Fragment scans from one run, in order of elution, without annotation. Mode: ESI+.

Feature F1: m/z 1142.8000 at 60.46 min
                  m/z    relative abundance
-------------------------------------------
             264.2867                    13
             290.3237                    14
             292.3472                     7
             626.9075                     9
             638.8328                    65
             656.7424                   100
             801.1497                     8
             818.8655                    41
             886.7529                     8
             980.8845                    75
            1107.2537                    12
            1124.7142                    20
            1126.1769                    11
            1142.8098                    66

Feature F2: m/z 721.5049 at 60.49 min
                  m/z    relative abundance
-------------------------------------------
             184.0753                   100
             185.1147                    14
             245.2685                     3
             400.4510                     3
             567.4908                     7
             578.7126                     9
             579.6312                    12
             580.7228                    34
             606.7979                    20
             663.7192                    10
             664.5992                     7
             702.7904                     4
             703.8025                    15
             704.9690                     7

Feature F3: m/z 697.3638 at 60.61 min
                  m/z    relative abundance
-------------------------------------------
             137.1500                     1
             305.3135                    17
             323.3643                   100
             340.0318                    22
             678.5245                     5
             679.1821                     3
             680.3311                    65

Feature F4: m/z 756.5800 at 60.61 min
                  m/z    relative abundance
-------------------------------------------
             266.2833                     3
             267.2719                     3
             363.4186                     3
             364.3126                    81
             365.2911                   100
             366.3035                    50
             390.3499                     1
             391.3925                    26
             392.3589                    52
             393.3536                    41
             394.3586                     8
             615.6613                    18
             737.7360                     6
             738.7079                    42

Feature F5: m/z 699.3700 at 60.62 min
                  m/z    relative abundance
-------------------------------------------
             195.2414                     2
             323.3770                    91
             324.3795                    53
             325.3823                    41
             326.3453                     2
             340.0482                    18
             341.0645                    12
             342.0840                    23
             343.0736                     1
             364.4044                     2
             615.7769                     1
             679.8060                     5
             681.3373                    57
             682.4386                   100

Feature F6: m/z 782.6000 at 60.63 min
                  m/z    relative abundance
-------------------------------------------
              95.0854                     5
             146.9816                    55
             184.0729                    65
             292.2979                     5
             293.3026                     4
             309.2784                     6
             390.2756                    11
             391.3182                    54
             392.3228                   100
             393.3267                    74
             577.5175                    22
             599.4993                    58
             723.4879                    46
             764.5825                     4

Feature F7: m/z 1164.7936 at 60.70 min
                  m/z    relative abundance
-------------------------------------------
             280.2715                    14
             528.1064                    11
             561.3696                     9
             602.6105                    11
             606.7188                    20
             701.7417                    13
             768.5498                    19
             913.0500                    13
             928.1025                    17
            1003.0596                   100
            1063.4045                    21
            1105.0309                    19
            1128.9708                    16
            1147.3020                    33

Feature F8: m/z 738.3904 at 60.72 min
                  m/z    relative abundance
-------------------------------------------
             120.9661                     5
             164.0079                     6
             184.0729                     3
             264.2681                     7
             266.2838                   100
             267.2870                    82
             268.2907                     9
             292.2976                     2
             294.3153                    23
             295.3186                    22
             296.3221                     2
             495.2626                     8
             551.3286                    12
             607.3890                     5

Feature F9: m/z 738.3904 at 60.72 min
                  m/z    relative abundance
-------------------------------------------
             264.2977                     5
             266.3336                    51
             267.3150                    50
             268.3070                     9
             482.5000                    12
             558.8257                     8
             597.6693                     6
             607.5142                     8
             663.5713                   100
             664.4823                     7
             694.7764                     8
             695.7635                    52
             719.8459                     7
             720.7529                    13

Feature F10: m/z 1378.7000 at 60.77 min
                  m/z    relative abundance
-------------------------------------------
             775.5691                    14
             793.6877                    26
             817.6045                     9
            1014.8816                    86
            1175.0590                    20
            1177.1012                   100
            1217.9791                    28
            1237.0652                    35
            1258.9570                    21
            1263.7178                    20
            1335.4335                     9
            1347.0824                    27
            1361.2532                    24

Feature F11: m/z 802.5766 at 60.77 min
                  m/z    relative abundance
-------------------------------------------
              95.0855                     3
             120.9660                    17
             121.1011                     2
             145.9976                     4
             164.0081                    25
             184.0731                   100
             305.2834                     3
             412.2583                     2
             493.2682                    10
             639.5698                     5
             661.5517                    16
             679.5632                     2
             759.5287                    23
             802.5659                     3

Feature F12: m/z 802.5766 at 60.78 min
                  m/z    relative abundance
-------------------------------------------
             184.0361                    11
             412.3291                     9
             493.3594                     3
             511.3702                     4
             639.7262                     2
             661.7015                    14
             679.7300                     8
             759.6503                   100
             760.4641                     4
             784.7701                     1

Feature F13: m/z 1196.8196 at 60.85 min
                  m/z    relative abundance
-------------------------------------------
             692.8320                    24
             710.8291                   100
             803.9203                    10
             840.7975                    11
             854.8181                    10
             872.9744                    30
             968.1632                    16
            1035.0018                    64
            1056.0812                    12
            1112.0975                    14
            1120.9498                    46
            1152.8883                    16
            1178.5601                    40
            1179.2606                    34

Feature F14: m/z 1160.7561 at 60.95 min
                  m/z    relative abundance
-------------------------------------------
             997.9602                    15
             998.9166                   100
             999.8638                     7

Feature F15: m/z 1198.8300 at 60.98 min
                  m/z    relative abundance
-------------------------------------------
             588.4376                    14
             596.3779                    14
             638.5895                    22
             712.0042                    27
             836.9009                    26
             875.8787                    18
             927.0923                    19
            1036.8693                   100
            1098.3748                    16
            1113.7372                    16
            1122.1538                    19
            1137.9354                    19
            1140.0370                    16
            1181.0272                    52

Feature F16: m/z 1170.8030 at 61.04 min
                  m/z    relative abundance
-------------------------------------------
             289.1478                    11
             339.3892                    13
             648.1468                    15
             670.4796                    14
             684.7202                   100
             844.8236                    14
             846.0890                    22
             846.9382                    39
             990.8483                    13
            1008.9730                    93
            1010.3510                    11
            1107.3324                    11
            1152.9551                    26
            1153.8644                    16

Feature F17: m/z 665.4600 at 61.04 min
                  m/z    relative abundance
-------------------------------------------
             300.2892                     2
             309.2781                     6
             310.2826                     2
             311.2940                     5
             440.2037                     2
             441.2108                     2
             495.2653                     7
             496.2682                    35
             497.2708                    53
             551.3259                     4
             552.3301                    44
             553.3335                   100
             608.3922                    13
             609.3955                    66

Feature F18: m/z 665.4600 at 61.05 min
                  m/z    relative abundance
-------------------------------------------
             551.4830                     1
             552.4871                     9
             553.4872                    16
             607.7306                     4
             608.6252                    40
             609.5045                   100
             610.1169                     7
             630.7780                     1
             647.8168                     1

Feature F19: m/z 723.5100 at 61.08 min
                  m/z    relative abundance
-------------------------------------------
             184.1223                    18
             371.1794                    77
             372.1713                    26
             373.2067                    31
             579.8846                    16
             599.6455                    44
             625.7323                    43
             663.6627                    92
             664.5892                   100
             679.7079                    20
             680.6820                    17
             704.8324                    26
             705.6556                    89
             706.5706                    43

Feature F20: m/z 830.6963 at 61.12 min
                  m/z    relative abundance
-------------------------------------------
             184.0803                   100
             185.1053                     2
             645.8479                     2
             646.8091                    10
             666.7687                     1
             667.8047                     7
             668.7749                     6
             669.7897                    20
             690.7659                     2
             773.7938                     3
             813.8838                    14
             814.7545                     2

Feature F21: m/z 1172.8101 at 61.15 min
                  m/z    relative abundance
-------------------------------------------
             586.5773                    11
             668.9124                    14
             684.8439                    11
             686.8866                    35
             806.4087                    14
             818.9615                    12
             847.9921                    11
             848.9004                    11
             849.9749                    14
             987.3800                    13
            1010.8746                   100
            1012.0354                    11
            1113.1696                    22
            1155.2251                    41

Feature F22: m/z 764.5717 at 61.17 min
                  m/z    relative abundance
-------------------------------------------
             184.0104                    53
             292.2764                    16
             293.3333                    13
             579.5662                    47
             584.6640                    11
             623.7972                    23
             640.7108                    38
             663.5925                    19
             664.6042                    25
             665.6404                    56
             706.6866                    18
             721.6665                   100
             746.1849                    20
             746.8738                    20

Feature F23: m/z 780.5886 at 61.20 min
                  m/z    relative abundance
-------------------------------------------
             292.3279                     2
             363.3796                     5
             364.3411                     6
             389.4341                    13
             390.3747                   100
             391.3728                    40
             392.3383                    31
             393.1999                     1
             417.4497                     3
             418.3700                    27
             599.6869                     2
             639.6919                     5
             762.7113                    24

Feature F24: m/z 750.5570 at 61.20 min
                  m/z    relative abundance
-------------------------------------------
             184.0698                   100
             185.1423                    17
             186.1134                     5
             361.3817                     6
             364.4180                     2
             390.4155                    13
             412.3885                     6
             609.7056                    10
             626.6735                     2
             652.7125                     3
             663.6787                     9
             707.5674                    48
             732.0629                     3
             732.8201                     5

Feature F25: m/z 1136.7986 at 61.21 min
                  m/z    relative abundance
-------------------------------------------
             536.5002                    22
             539.5349                    25
             575.6102                    24
             650.8239                    91
             768.8403                    23
             812.6119                   100
             974.8960                    79
            1009.9745                    21
            1034.2325                    26
            1035.9258                    24
            1055.2416                    22
            1100.8198                    25
            1119.0951                    74
            1119.9868                    30

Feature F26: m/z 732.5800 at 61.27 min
                  m/z    relative abundance
-------------------------------------------
             184.0307                    29
             339.3031                     7
             340.3113                     9
             364.3159                    98
             365.2955                   100
             366.2787                    28
             367.3692                    25
             368.3505                    37
             369.3301                    11
             392.3248                    32
             393.3158                    38
             394.3049                    12
             713.6809                    48
             714.7168                    31

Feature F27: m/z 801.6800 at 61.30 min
                  m/z    relative abundance
-------------------------------------------
             184.0224                   100
             185.0536                     4
             658.7152                     7
             659.8051                     7
             660.6981                    34
             661.7065                     1
             783.8988                    12

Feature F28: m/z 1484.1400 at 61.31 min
                  m/z    relative abundance
-------------------------------------------
             339.3382                     4
             363.3054                    10
             364.2645                    15
             392.2992                    35
             589.7164                    12
             613.7778                    12
             730.0933                     5
             730.7296                    53
             752.9120                     6
             753.8297                    18
             754.6941                   100
             977.0435                    14
             980.9534                    16
            1005.0553                     6

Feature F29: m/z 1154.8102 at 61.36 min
                  m/z    relative abundance
-------------------------------------------
             411.1918                    16
             619.3314                    18
             651.0685                    20
             657.4431                    19
             668.8472                   100
             812.6051                    16
             820.7913                    18
             830.3743                    18
             831.3599                    28
             986.9763                    16
             992.9365                    48
            1097.7346                    19
            1137.0155                    94
            1146.2657                    24

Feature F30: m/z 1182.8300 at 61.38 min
                  m/z    relative abundance
-------------------------------------------
             346.7803                    26
             606.4727                    20
             696.0448                    34
             712.7061                    40
             856.9696                    25
             858.8646                    28
             964.0193                    34
             969.3070                    20
            1020.9669                   100
            1106.9520                    34
            1123.1760                    63
            1125.1133                    22
            1138.3787                    39
            1165.4214                    62

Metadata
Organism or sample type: Homo sapiens
Mass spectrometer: LTQ Orbitrap Velos
Sample: time: 0 h; treatment: icMERS-CoV infection; material: primary human airway epithelial cells; extract: MPLEx chloroform/methanol, organic phase; method: lipidomics, positive mode, LTQ Orbitrap Velos, HSS T3 column
Dataset: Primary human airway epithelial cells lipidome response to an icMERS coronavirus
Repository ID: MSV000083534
